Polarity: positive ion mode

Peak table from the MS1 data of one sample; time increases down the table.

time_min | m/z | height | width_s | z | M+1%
0.23 | 186.954 | 4.3e1 | 15 | - | -
0.25 | 145.932 | 3.5e1 | 5 | - | -
0.28 | 186.958 | 4.3e1 | 11 | - | -
0.43 | 117.937 | 3.7e1 | 4 | - | -
0.46 | 186.958 | 3.7e1 | 16 | - | -
0.47 | 130.965 | 5.6e1 | 3 | - | -
0.57 | 143.959 | 4.4e1 | 8 | - | -
0.57 | 117.934 | 3.4e1 | 15 | - | -
0.58 | 145.932 | 4.7e1 | 10 | - | -
0.59 | 186.955 | 3.8e1 | 5 | - | -
0.64 | 117.938 | 3.4e1 | 5 | - | -
0.68 | 112.112 | 6.3e1 | 4 | 1 | 10
0.69 | 129.137 | 7.5e1 | 4 | - | -
0.71 | 296.939 | 9.9e1 | 4 | - | -
0.71 | 123.041 | 8.4e1 | 5 | - | -
0.71 | 556.837 | 7.8e1 | 3 | 1 | 58
0.71 | 133.000 | 5.7e1 | 4 | - | -
0.71 | 255.937 | 4.9e1 | 3 | - | -
0.71 | 672.815 | 4.8e1 | 3 | - | -
0.71 | 116.986 | 4.2e1 | 4 | - | -
0.71 | 673.816 | 4.0e1 | 3 | - | -
0.71 | 769.809 | 3.8e1 | 2 | - | -
0.72 | 183.963 | 1.4e2 | 4 | - | -
0.72 | 184.959 | 1.4e2 | 4 | - | -
0.72 | 526.885 | 1.3e2 | 4 | - | -
0.72 | 412.912 | 1.3e2 | 3 | - | -
0.72 | 540.863 | 1.2e2 | 4 | - | -
0.72 | 411.911 | 1.1e2 | 3 | - | -
0.72 | 655.840 | 1.1e2 | 3 | - | -
0.72 | 270.941 | 1.1e2 | 2 | - | -
0.72 | 398.892 | 1.1e2 | 4 | - | -
0.72 | 110.265 | 1.1e2 | 3 | - | -
0.72 | 428.886 | 9.1e1 | 3 | - | -
0.72 | 542.857 | 8.9e1 | 4 | - | -
0.72 | 110.312 | 8.7e1 | 3 | - | -
0.72 | 541.864 | 8.1e1 | 4 | - | -
0.72 | 670.807 | 8.1e1 | 4 | 1 | 58
0.72 | 100.025 | 8.0e1 | 4 | - | -
0.72 | 105.004 | 7.9e1 | 4 | 1 | 15
0.72 | 442.859 | 7.7e1 | 2 | - | -
0.72 | 239.966 | 7.7e1 | 3 | - | -
0.72 | 386.907 | 7.7e1 | 3 | - | -
0.72 | 644.850 | 6.6e1 | 3 | - | -
0.72 | 496.882 | 5.1e1 | 3 | - | -
0.72 | 152.039 | 4.1e1 | 4 | - | -
0.72 | 613.870 | 4.0e1 | 3 | - | -
0.72 | 115.990 | 4.0e1 | 4 | - | -
0.72 | 466.859 | 3.9e1 | 2 | - | -
0.73 | 385.903 | 1.1e2 | 3 | - | -
0.73 | 214.914 | 1.0e2 | 5 | - | -
0.73 | 525.891 | 1.0e2 | 4 | - | -
0.73 | 269.944 | 8.3e1 | 3 | - | -
0.73 | 427.889 | 8.1e1 | 3 | - | -
0.73 | 130.018 | 5.6e1 | 3 | - | -
0.73 | 149.955 | 5.2e1 | 3 | - | -
0.73 | 443.871 | 4.2e1 | 3 | - | -
0.73 | 513.863 | 3.7e1 | 3 | - | -
0.73 | 272.940 | 3.6e1 | 3 | - | -
0.73 | 284.921 | 3.5e1 | 3 | - | -
0.74 | 141.961 | 4.8e1 | 2 | - | -
0.79 | 294.842 | 1.4e2 | 3 | - | -
0.79 | 291.847 | 1.3e2 | 3 | - | -
0.79 | 1306.266 | 1.1e2 | 3 | - | -
0.79 | 1137.367 | 1.0e2 | 2 | - | -
0.79 | 1011.431 | 8.6e1 | 3 | - | -
0.79 | 546.713 | 1.3e2 | 3 | - | -
0.79 | 1438.194 | 6.7e1 | 3 | - | -
0.80 | 1114.398 | 8.8e1 | 3 | - | -
0.80 | 1240.280 | 8.7e1 | 2 | - | -
0.82 | 223.990 | 1.4e2 | 2 | - | -
0.83 | 222.027 | 1.2e2 | 3 | - | -
0.84 | 310.819 | 1.4e2 | 3 | - | -
0.84 | 446.746 | 9.3e1 | 3 | - | -
0.84 | 376.788 | 8.6e1 | 2 | - | -
0.85 | 131.053 | 9.7e1 | 3 | - | -
0.85 | 105.110 | 1.1e2 | 4 | - | -
0.85 | 104.356 | 1.0e2 | 3 | - | -
0.85 | 104.401 | 5.9e1 | 2 | - | -
0.86 | 102.054 | 1.1e2 | 3 | - | -
0.86 | 189.132 | 3.4e1 | 3 | - | -
0.87 | 219.024 | 1.4e2 | 3 | - | -
0.88 | 263.084 | 1.3e2 | 7 | - | -
0.89 | 301.039 | 7.0e1 | 5 | - | -
0.90 | 604.997 | 5.5e1 | 4 | - | -
0.90 | 191.100 | 6.1e1 | 2 | - | -
0.91 | 228.050 | 1.1e2 | 3 | - | -
0.91 | 174.037 | 8.1e1 | 3 | - | -
0.91 | 247.055 | 6.4e1 | 3 | - | -
0.91 | 258.107 | 4.8e1 | 7 | - | -
0.92 | 117.072 | 1.4e2 | 2 | - | -
0.92 | 1065.263 | 1.3e2 | 3 | - | -
0.92 | 475.160 | 1.2e2 | 3 | - | -
0.92 | 427.085 | 1.1e2 | 3 | - | -
0.92 | 133.058 | 9.4e1 | 4 | - | -
0.92 | 134.047 | 4.0e1 | 5 | - | -
0.93 | 833.062 | 1.4e2 | 3 | - | -
0.93 | 275.998 | 1.2e2 | 2 | - | -
0.93 | 683.115 | 1.1e2 | 3 | - | -
0.93 | 915.018 | 1.0e2 | 3 | - | -
0.93 | 505.149 | 9.6e1 | 3 | - | -
0.93 | 343.114 | 9.2e1 | 2 | - | -
0.93 | 115.037 | 4.9e1 | 8 | - | -
0.93 | 157.011 | 4.8e1 | 5 | - | -
0.93 | 162.076 | 4.8e1 | 4 | - | -
0.93 | 572.081 | 4.5e1 | 2 | - | -
0.93 | 276.117 | 4.4e1 | 4 | - | -
0.93 | 399.047 | 4.0e1 | 4 | - | -
0.93 | 225.014 | 3.4e1 | 3 | - | -
0.94 | 145.050 | 1.0e2 | 3 | - | -
0.94 | 194.081 | 9.9e1 | 2 | - | -
0.94 | 719.069 | 8.3e1 | 3 | - | -
0.94 | 858.046 | 7.9e1 | 3 | - | -
0.94 | 124.040 | 7.4e1 | 2 | - | -
0.94 | 233.999 | 7.2e1 | 2 | - | -
0.94 | 146.057 | 6.6e1 | 3 | - | -
0.94 | 249.036 | 6.5e1 | 5 | - | -
0.94 | 115.039 | 5.4e1 | 4 | - | -
0.94 | 141.017 | 4.5e1 | 2 | - | -
0.94 | 384.068 | 4.4e1 | 5 | - | -
0.95 | 499.935 | 5.2e1 | 3 | - | -
0.95 | 491.961 | 5.2e1 | 3 | - | -
0.95 | 189.036 | 5.1e1 | 6 | - | -
0.95 | 991.969 | 4.4e1 | 3 | - | -
0.95 | 264.015 | 3.8e1 | 5 | - | -
0.97 | 332.126 | 3.7e1 | 7 | - | -
0.97 | 649.879 | 3.3e1 | 4 | - | -
0.98 | 230.987 | 6.0e1 | 6 | - | -
0.98 | 460.191 | 4.3e1 | 6 | - | -
0.98 | 174.890 | 3.7e1 | 5 | - | -
0.99 | 118.085 | 1.2e2 | 5 | - | -
0.99 | 230.991 | 5.7e1 | 12 | - | -
0.99 | 604.997 | 3.5e1 | 5 | - | -
1.00 | 277.024 | 8.5e1 | 11 | - | -
1.00 | 397.030 | 3.6e1 | 4 | - | -
1.01 | 495.000 | 5.7e1 | 9 | - | -
1.13 | 346.038 | 6.0e1 | 10 | - | -
1.16 | 179.047 | 1.2e2 | 10 | - | -
1.17 | 233.055 | 4.8e1 | 6 | - | -
1.18 | 340.073 | 5.4e1 | 11 | - | -
1.27 | 104.107 | 4.1e1 | 9 | - | -
1.29 | 344.071 | 6.4e1 | 3 | - | -
1.29 | 477.942 | 4.3e1 | 2 | - | -
1.29 | 382.031 | 4.1e1 | 3 | - | -
1.30 | 356.148 | 4.4e1 | 3 | - | -
1.31 | 277.024 | 1.0e2 | 13 | - | -
1.31 | 348.060 | 7.7e1 | 3 | - | -
1.31 | 205.031 | 4.6e1 | 2 | - | -
1.31 | 115.039 | 4.3e1 | 4 | - | -
1.34 | 307.074 | 4.3e1 | 16 | - | -
1.40 | 158.960 | 7.3e1 | 22 | - | -
1.41 | 277.027 | 1.0e2 | 5 | - | -
1.41 | 150.057 | 9.5e1 | 6 | 1 | 19
1.41 | 133.030 | 5.4e1 | 3 | - | -
1.41 | 175.116 | 3.6e1 | 5 | - | -
1.42 | 346.039 | 6.0e1 | 8 | - | -
1.44 | 133.033 | 5.8e1 | 3 | - | -
1.44 | 668.055 | 4.3e1 | 3 | - | -
1.45 | 615.149 | 1.4e2 | 6 | 1 | 32
1.45 | 362.001 | 5.4e1 | 7 | - | -
1.45 | 669.068 | 4.2e1 | 5 | - | -
1.45 | 360.995 | 4.1e1 | 8 | - | -
1.45 | 308.588 | 1.0e2 | 3 | - | -
1.45 | 251.067 | 6.3e1 | 8 | - | -
1.46 | 162.021 | 1.1e2 | 8 | - | -
1.46 | 340.073 | 1.1e2 | 9 | 1 | 16
1.46 | 668.065 | 4.5e1 | 4 | - | -
1.46 | 290.071 | 4.4e1 | 4 | - | -
1.46 | 158.002 | 3.9e1 | 14 | - | -
1.47 | 1052.178 | 1.4e2 | 4 | 1 | 42
1.47 | 311.089 | 6.6e1 | 6 | - | -
1.47 | 798.012 | 4.1e1 | 4 | - | -
1.48 | 664.093 | 1.4e2 | 6 | - | -
1.48 | 783.064 | 5.4e1 | 6 | 1 | 45
1.48 | 799.026 | 4.5e1 | 5 | - | -
1.51 | 482.090 | 1.2e2 | 8 | 1 | 35
1.51 | 524.039 | 4.8e1 | 3 | - | -
1.51 | 542.053 | 3.5e1 | 7 | - | -
1.53 | 129.019 | 5.8e1 | 7 | - | -
1.54 | 129.022 | 6.0e1 | 8 | - | -
1.55 | 139.004 | 5.1e1 | 6 | - | -
1.55 | 440.968 | 3.7e1 | 3 | - | -
1.56 | 682.965 | 8.6e1 | 5 | 1 | 64
1.56 | 899.017 | 6.0e1 | 5 | - | -
1.56 | 930.996 | 4.5e1 | 4 | - | -
1.56 | 927.974 | 1.1e2 | 5 | 1 | 77
1.56 | 795.113 | 8.8e1 | 4 | - | -
1.56 | 438.041 | 6.6e1 | 4 | - | -
1.56 | 382.045 | 5.3e1 | 6 | - | -
1.56 | 325.068 | 4.6e1 | 6 | - | -
1.56 | 128.053 | 4.1e1 | 7 | - | -
1.57 | 146.062 | 7.4e1 | 8 | - | -
1.57 | 461.997 | 6.0e1 | 6 | - | -
1.58 | 475.991 | 1.1e2 | 6 | - | -
1.58 | 275.998 | 4.6e1 | 4 | - | -
1.61 | 158.004 | 4.3e1 | 3 | - | -
1.62 | 130.047 | 8.6e1 | 17 | - | -
1.65 | 211.961 | 8.9e1 | 7 | - | -
1.66 | 326.958 | 6.6e1 | 6 | - | -
1.66 | 298.007 | 3.9e1 | 4 | - | -
1.67 | 256.961 | 4.1e1 | 8 | - | -
1.68 | 256.957 | 4.6e1 | 5 | - | -
1.68 | 228.004 | 3.4e1 | 6 | - | -
1.71 | 308.087 | 6.3e1 | 5 | - | -
1.78 | 141.958 | 1.4e2 | 60 | - | -
1.80 | 270.096 | 3.4e1 | 5 | - | -
1.83 | 322.102 | 5.7e1 | 4 | - | -
1.83 | 186.956 | 4.3e1 | 15 | - | -
1.86 | 349.081 | 3.7e1 | 4 | - | -
1.86 | 372.100 | 3.6e1 | 6 | - | -
1.87 | 101.022 | 6.2e1 | 4 | - | -
1.88 | 355.064 | 1.1e2 | 3 | - | -
1.88 | 312.125 | 1.0e2 | 2 | - | -
1.88 | 538.113 | 7.5e1 | 4 | 1 | 30
1.88 | 136.075 | 7.4e1 | 3 | - | -
1.88 | 666.046 | 4.2e1 | 3 | - | -
1.88 | 409.077 | 3.6e1 | 4 | - | -
1.88 | 147.045 | 3.6e1 | 4 | - | -
1.88 | 275.557 | 3.5e1 | 4 | - | -
1.88 | 319.055 | 3.3e1 | 3 | - | -
1.89 | 165.052 | 1.3e2 | 4 | - | -
1.89 | 364.103 | 3.5e1 | 6 | - | -
1.90 | 328.122 | 4.5e1 | 4 | - | -
1.91 | 241.150 | 4.3e1 | 11 | - | -
1.91 | 328.115 | 3.9e1 | 6 | - | -
1.92 | 170.042 | 4.3e1 | 4 | - | -
1.94 | 130.966 | 7.0e1 | 29 | - | -
1.95 | 414.153 | 3.7e1 | 5 | - | -
1.96 | 505.980 | 6.8e1 | 4 | - | -
1.97 | 425.016 | 9.9e1 | 5 | 1 | 34
1.98 | 160.079 | 1.0e2 | 4 | - | -
1.98 | 410.057 | 4.2e1 | 3 | - | -
2.00 | 138.090 | 7.5e1 | 4 | - | -
2.01 | 473.194 | 7.7e1 | 2 | - | -
2.02 | 241.147 | 3.4e1 | 3 | - | -
2.03 | 147.047 | 1.4e2 | 3 | 1 | 11
2.05 | 137.061 | 4.7e1 | 3 | - | -
2.07 | 374.074 | 4.4e1 | 3 | - | -
2.10 | 345.121 | 1.2e2 | 2 | - | -
2.12 | 141.958 | 1.2e2 | 58 | - | -
2.14 | 195.068 | 5.3e1 | 4 | - | -
2.17 | 342.133 | 1.0e2 | 3 | - | -
2.18 | 124.037 | 7.5e1 | 4 | - | -
2.18 | 307.068 | 4.4e1 | 4 | - | -
2.19 | 275.105 | 3.8e1 | 3 | - | -
2.21 | 361.129 | 3.9e1 | 3 | - | -
2.27 | 254.159 | 3.4e1 | 2 | - | -
2.33 | 130.966 | 7.0e1 | 20 | - | -
2.33 | 186.956 | 4.9e1 | 3 | - | -
2.34 | 439.034 | 3.6e1 | 3 | - | -
2.35 | 102.016 | 3.9e1 | 6 | - | -
2.35 | 519.988 | 3.7e1 | 3 | - | -
2.38 | 158.002 | 1.1e2 | 39 | - | -
2.38 | 147.052 | 5.7e1 | 3 | - | -
2.39 | 180.063 | 1.2e2 | 3 | - | -
2.39 | 158.004 | 8.8e1 | 5 | - | -
2.40 | 186.955 | 6.2e1 | 78 | - | -
2.41 | 508.129 | 5.9e1 | 4 | - | -
2.42 | 164.069 | 1.1e2 | 3 | - | -
2.42 | 192.063 | 8.5e1 | 3 | - | -
2.44 | 358.998 | 4.5e1 | 3 | - | -
2.44 | 138.054 | 9.9e1 | 2 | - | -
2.44 | 357.988 | 5.5e1 | 2 | - | -
2.44 | 143.037 | 3.5e1 | 7 | - | -
2.51 | 341.995 | 4.7e1 | 3 | - | -
2.52 | 127.038 | 8.3e1 | 3 | - | -
2.52 | 327.041 | 8.1e1 | 4 | - | -
2.52 | 109.028 | 3.8e1 | 3 | - | -
2.55 | 178.048 | 7.8e1 | 3 | - | -
2.56 | 485.198 | 8.7e1 | 2 | - | -
2.56 | 121.084 | 7.5e1 | 3 | - | -
2.57 | 236.127 | 7.2e1 | 2 | - | -
2.59 | 163.984 | 5.8e1 | 3 | - | -
2.62 | 112.074 | 3.5e1 | 5 | - | -
2.63 | 155.032 | 9.6e1 | 3 | - | -
2.63 | 358.078 | 8.7e1 | 3 | - | -
2.63 | 342.105 | 5.1e1 | 6 | 1 | 16
2.63 | 365.177 | 4.9e1 | 4 | - | -
2.63 | 137.021 | 4.3e1 | 3 | - | -
2.64 | 590.035 | 3.4e1 | 3 | - | -
2.66 | 146.078 | 1.2e2 | 3 | - | -
2.66 | 429.116 | 7.5e1 | 2 | - | -
2.66 | 162.057 | 7.4e1 | 3 | - | -
2.66 | 132.081 | 4.7e1 | 3 | - | -
2.66 | 130.086 | 4.3e1 | 2 | - | -
2.66 | 344.089 | 3.4e1 | 2 | - | -
2.67 | 194.082 | 9.6e1 | 3 | - | -
2.67 | 429.122 | 5.1e1 | 5 | - | -
2.70 | 130.966 | 9.8e1 | 43 | - | -
2.71 | 220.116 | 1.4e2 | 4 | - | -
2.71 | 128.951 | 6.7e1 | 57 | 1 | 11
2.73 | 125.022 | 1.4e2 | 3 | 1 | 9
2.73 | 178.047 | 5.1e1 | 3 | - | -
2.74 | 253.062 | 4.7e1 | 3 | - | -
2.77 | 111.019 | 3.9e1 | 13 | - | -
2.78 | 154.983 | 3.5e1 | 7 | - | -
2.79 | 102.013 | 4.6e1 | 35 | - | -
2.82 | 534.005 | 1.1e2 | 3 | - | -
2.82 | 453.043 | 7.9e1 | 2 | - | -
2.82 | 174.969 | 4.1e1 | 4 | - | -
2.82 | 367.112 | 3.6e1 | 3 | - | -
2.86 | 355.101 | 5.7e1 | 4 | 1 | 27
2.92 | 113.963 | 1.4e2 | 96 | - | -
2.98 | 284.986 | 5.3e1 | 3 | - | -
2.99 | 158.002 | 1.0e2 | 41 | - | -
3.02 | 130.065 | 8.0e1 | 3 | - | -
3.04 | 298.094 | 6.4e1 | 4 | - | -
3.06 | 477.965 | 1.2e2 | 3 | - | -
3.06 | 374.064 | 9.7e1 | 2 | - | -
3.06 | 459.994 | 5.0e1 | 3 | - | -
3.06 | 914.021 | 4.4e1 | 2 | - | -
3.06 | 668.971 | 4.4e1 | 3 | - | -
3.07 | 474.955 | 1.1e2 | 4 | - | -
3.07 | 114.037 | 7.2e1 | 3 | - | -
3.07 | 344.096 | 6.6e1 | 2 | - | -
3.07 | 479.955 | 4.4e1 | 4 | - | -
3.07 | 160.080 | 3.8e1 | 5 | - | -
3.08 | 196.044 | 5.8e1 | 4 | - | -
3.14 | 334.027 | 1.0e2 | 4 | - | -
3.15 | 117.089 | 4.6e1 | 3 | - | -
3.15 | 250.140 | 3.6e1 | 3 | - | -
3.16 | 318.148 | 3.4e1 | 3 | - | -
3.21 | 193.048 | 7.1e1 | 3 | - | -
3.24 | 130.007 | 5.0e1 | 15 | - | -
3.26 | 128.950 | 6.3e1 | 14 | - | -
3.27 | 307.160 | 4.5e1 | 3 | - | -
3.29 | 158.002 | 9.8e1 | 12 | - | -
3.32 | 259.120 | 4.6e1 | 3 | - | -
3.33 | 209.055 | 9.4e1 | 3 | - | -
3.33 | 393.061 | 8.1e1 | 4 | - | -
3.33 | 998.056 | 4.4e1 | 3 | - | -
3.33 | 916.109 | 4.4e1 | 2 | - | -
3.33 | 407.054 | 3.4e1 | 3 | - | -
3.33 | 351.094 | 3.4e1 | 5 | - | -
3.34 | 184.113 | 1.3e2 | 3 | - | -
3.34 | 449.053 | 8.1e1 | 2 | - | -
3.34 | 908.231 | 8.0e1 | 3 | - | -
3.34 | 871.056 | 7.3e1 | 3 | - | -
3.34 | 368.096 | 6.6e1 | 2 | - | -
3.34 | 185.119 | 6.5e1 | 4 | - | -
3.34 | 623.150 | 6.4e1 | 2 | - | -
3.34 | 987.187 | 6.2e1 | 2 | - | -
3.34 | 239.044 | 5.7e1 | 4 | - | -
3.34 | 401.091 | 5.5e1 | 3 | - | -
3.34 | 996.058 | 5.3e1 | 3 | - | -
3.34 | 189.047 | 4.5e1 | 4 | - | -
3.34 | 138.128 | 3.6e1 | 2 | - | -
3.35 | 467.058 | 1.1e2 | 3 | 1 | 35
3.35 | 1041.104 | 4.5e1 | 2 | - | -
3.35 | 532.051 | 4.2e1 | 2 | - | -
3.35 | 1013.100 | 3.8e1 | 3 | - | -
3.36 | 367.085 | 4.2e1 | 4 | - | -
3.40 | 102.013 | 3.9e1 | 6 | - | -
3.41 | 139.037 | 8.3e1 | 2 | - | -
3.42 | 353.995 | 1.1e2 | 2 | - | -
3.42 | 404.146 | 5.1e1 | 3 | - | -
3.47 | 903.243 | 6.5e1 | 3 | - | -
3.47 | 369.108 | 5.9e1 | 5 | 1 | 23
3.49 | 141.958 | 8.3e1 | 76 | - | -
3.51 | 457.095 | 3.6e1 | 2 | - | -
3.54 | 193.049 | 4.0e1 | 2 | - | -
3.55 | 113.963 | 1.3e2 | 91 | - | -
3.55 | 279.127 | 5.7e1 | 2 | - | -
3.55 | 757.182 | 5.1e1 | 3 | - | -
3.59 | 186.954 | 7.0e1 | 28 | - | -
3.63 | 130.007 | 5.6e1 | 59 | - | -
3.67 | 369.106 | 9.1e1 | 5 | - | -
3.70 | 111.016 | 4.9e1 | 4 | - | -
3.70 | 174.110 | 4.5e1 | 3 | - | -
3.73 | 440.135 | 1.1e2 | 3 | 1 | 32
3.73 | 422.124 | 6.9e1 | 3 | - | -
3.73 | 194.063 | 5.9e1 | 3 | - | -
3.73 | 356.117 | 4.5e1 | 4 | - | -
3.73 | 409.017 | 4.5e1 | 3 | - | -
3.74 | 182.063 | 3.5e1 | 3 | - | -
3.75 | 369.101 | 7.7e1 | 5 | - | -
3.76 | 128.952 | 6.5e1 | 12 | - | -
3.78 | 154.989 | 4.2e1 | 5 | - | -
3.81 | 487.036 | 1.3e2 | 3 | - | -
3.81 | 175.038 | 1.0e2 | 3 | - | -
3.81 | 418.157 | 8.5e1 | 3 | - | -
3.81 | 432.174 | 7.8e1 | 3 | - | -
3.81 | 369.105 | 5.8e1 | 4 | - | -
3.81 | 675.103 | 4.9e1 | 2 | - | -
3.81 | 599.130 | 4.0e1 | 3 | - | -
3.82 | 409.099 | 1.3e2 | 3 | - | -
3.82 | 800.173 | 1.2e2 | 3 | 1 | 46
3.82 | 1059.201 | 9.0e1 | 2 | - | -
3.82 | 233.081 | 8.8e1 | 4 | - | -
3.82 | 797.191 | 8.1e1 | 4 | - | -
3.82 | 414.070 | 7.2e1 | 3 | - | -
3.82 | 378.018 | 6.8e1 | 3 | - | -
3.82 | 174.966 | 5.4e1 | 4 | - | -
3.82 | 482.038 | 5.0e1 | 3 | - | -
3.82 | 388.121 | 3.8e1 | 3 | - | -
3.85 | 919.081 | 1.4e2 | 2 | 1 | 51
3.86 | 877.152 | 1.3e2 | 2 | - | -
3.86 | 595.146 | 1.2e2 | 3 | 1 | 30
3.86 | 479.062 | 5.3e1 | 3 | - | -
3.86 | 398.102 | 5.1e1 | 4 | - | -
3.86 | 385.103 | 5.0e1 | 2 | - | -
